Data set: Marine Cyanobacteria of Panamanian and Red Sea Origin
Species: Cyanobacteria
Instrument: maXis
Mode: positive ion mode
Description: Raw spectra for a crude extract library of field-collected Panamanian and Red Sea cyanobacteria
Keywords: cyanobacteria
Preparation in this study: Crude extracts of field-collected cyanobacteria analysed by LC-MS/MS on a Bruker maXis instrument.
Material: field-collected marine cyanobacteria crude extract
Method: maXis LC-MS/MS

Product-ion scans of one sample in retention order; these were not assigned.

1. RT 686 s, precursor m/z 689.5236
173.135:3 237.247:2 252.283:3 359.215:2 369.083:2 415.363:2 475.385:2 555.488:2 633.410:2 671.559:2 686.324:2 687.383:2 687.465:21 689.517:100

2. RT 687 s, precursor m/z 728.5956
115.074:11 133.087:21 184.074:10 298.164:14 360.332:16 361.213:17 391.279:82 392.282:35 413.273:15 433.140:13 711.549:12 724.627:15 726.654:13 728.586:100

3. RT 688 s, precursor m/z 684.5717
133.082:18 236.149:28 413.260:15 474.380:24 560.420:17 640.556:15 667.528:26 681.318:33 681.510:17 681.611:16 682.311:15 682.423:26 682.584:18 684.566:100

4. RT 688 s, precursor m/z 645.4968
132.081:3 217.123:3 263.128:3 300.834:3 305.127:3 312.324:3 364.255:3 569.529:3 628.303:3 642.449:7 643.440:49 643.533:6 643.661:3 645.492:100

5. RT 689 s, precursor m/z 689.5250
191.104:1 307.379:2 335.213:2 351.333:1 354.378:1 448.330:1 475.381:2 686.454:1 686.570:2 687.460:3 687.547:2 687.638:2 687.971:1 689.517:100

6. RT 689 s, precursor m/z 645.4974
191.141:2 251.203:3 405.288:2 529.411:3 551.559:2 629.298:2 641.518:2 641.901:2 642.459:2 642.521:3 643.283:3 643.439:26 643.564:2 645.491:100

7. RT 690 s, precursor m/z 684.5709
236.148:25 260.168:13 338.346:12 341.296:13 428.319:13 446.347:13 474.374:15 484.237:13 486.358:15 667.534:22 668.532:16 681.335:14 682.581:21 684.566:100

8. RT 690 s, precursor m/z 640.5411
171.067:27 231.121:26 312.306:40 332.231:26 477.317:75 505.061:27 621.515:26 623.515:29 624.499:29 637.297:27 637.546:31 638.377:26 638.581:26 640.535:100

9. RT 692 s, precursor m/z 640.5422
206.153:18 233.067:17 311.294:22 315.271:18 363.215:15 392.992:20 620.474:15 623.511:26 624.497:23 637.464:28 637.548:20 638.488:16 638.559:31 640.541:100

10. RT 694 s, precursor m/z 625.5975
107.087:9 119.084:10 147.117:11 157.102:7 219.138:7 273.224:7 317.248:9 331.269:11 359.289:8 565.530:8 584.550:10 623.446:7 623.521:9 625.591:100

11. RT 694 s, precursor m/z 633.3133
272.259:7 378.269:7 487.251:18 531.236:19 532.242:11 533.252:5 549.283:6 574.294:6 591.260:94 592.265:33 601.292:6 631.432:14 631.604:9 633.309:100

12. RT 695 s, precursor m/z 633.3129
130.078:8 223.142:11 378.268:10 463.399:9 531.235:14 591.260:89 592.261:45 593.260:15 614.498:7 630.431:9 631.351:7 631.454:18 631.577:12 633.307:100

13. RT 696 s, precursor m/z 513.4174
153.099:5 346.154:5 510.466:7 511.267:6 511.357:21 511.461:4 513.413:100

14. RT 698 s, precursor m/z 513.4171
239.230:5 413.262:3 494.436:3 510.348:2 511.297:1 511.359:25 511.499:3 513.413:100

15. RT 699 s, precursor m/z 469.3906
189.171:3 213.092:4 444.938:4 451.450:6 453.465:4 466.423:4 466.541:4 467.335:4 467.388:5 467.448:4 469.385:100

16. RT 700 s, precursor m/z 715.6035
116.070:23 147.120:10 352.285:50 353.286:33 370.290:9 380.315:12 411.354:9 412.364:14 535.264:18 537.275:8 712.614:10 713.367:28 713.582:62 715.599:100

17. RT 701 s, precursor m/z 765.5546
116.070:7 137.132:6 184.072:10 265.121:6 305.224:6 406.328:17 407.330:8 465.413:6 704.529:9 761.606:6 762.605:8 763.441:7 763.583:10 765.548:100

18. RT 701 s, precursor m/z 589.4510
150.021:6 250.253:11 252.261:6 332.221:13 337.163:5 572.430:21 573.438:9 586.502:7 587.374:7 587.414:15 587.470:9 587.515:11 587.569:8 589.443:100

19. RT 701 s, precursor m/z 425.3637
113.074:5 143.117:5 198.083:5 245.226:4 310.216:4 311.220:4 381.390:4 422.342:5 422.424:5 423.339:4 423.759:5 425.359:100

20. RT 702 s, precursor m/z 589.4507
178.167:6 251.257:7 269.192:7 316.034:6 332.231:9 334.240:9 343.176:7 374.829:7 572.435:12 573.432:7 586.504:8 587.425:22 587.518:13 589.442:100

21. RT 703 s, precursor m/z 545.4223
155.125:34 188.104:28 239.233:41 293.125:27 334.191:31 542.467:33 542.556:45 543.325:33 543.377:100 543.426:36 543.521:41

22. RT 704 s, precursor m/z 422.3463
151.095:16 198.089:43 221.801:15 223.130:18 310.220:38 311.213:30 364.357:23 394.731:16 403.371:10 419.335:11 420.342:13 422.344:100

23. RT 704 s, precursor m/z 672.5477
197.094:50 217.193:50 253.152:51 270.168:61 339.205:50 479.287:54 529.372:85 655.522:64 656.528:61 669.432:86 669.579:57 670.410:54 670.517:61 670.595:100

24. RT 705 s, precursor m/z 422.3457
163.110:22 198.091:44 310.216:53 311.220:34 364.353:19 403.376:17 408.416:23 420.327:49 422.345:100

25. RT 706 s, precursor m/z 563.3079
433.201:4 434.246:3 435.255:10 436.257:2 447.219:7 448.221:4 461.235:6 507.277:4 508.275:2 517.262:4 534.263:2 535.302:14 536.305:7 563.303:100

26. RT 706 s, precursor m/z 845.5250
224.151:4 291.222:3 292.205:5 331.228:4 346.180:4 425.219:4 543.291:32 544.298:9 545.302:5 673.169:4 842.441:4 843.521:5 843.644:7 845.519:100

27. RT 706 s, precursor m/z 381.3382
95.082:10 193.163:8 379.153:5 381.333:100

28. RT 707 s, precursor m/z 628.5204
61.907:52 121.063:96 127.079:51 133.086:85 139.065:51 228.159:57 235.767:54 359.210:53 362.216:57 485.349:100 539.301:54 625.310:61 625.533:92 626.535:83

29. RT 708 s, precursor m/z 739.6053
116.070:13 265.251:9 334.311:5 336.329:5 378.301:14 379.306:5 380.317:100 381.320:17 439.392:22 440.395:7 739.596:16

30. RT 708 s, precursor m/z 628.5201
105.067:64 287.149:57 338.184:59 348.250:57 467.328:42 485.344:100 486.347:54 608.415:52 611.486:94 612.475:68 625.543:81 626.423:50 626.541:95 628.514:89
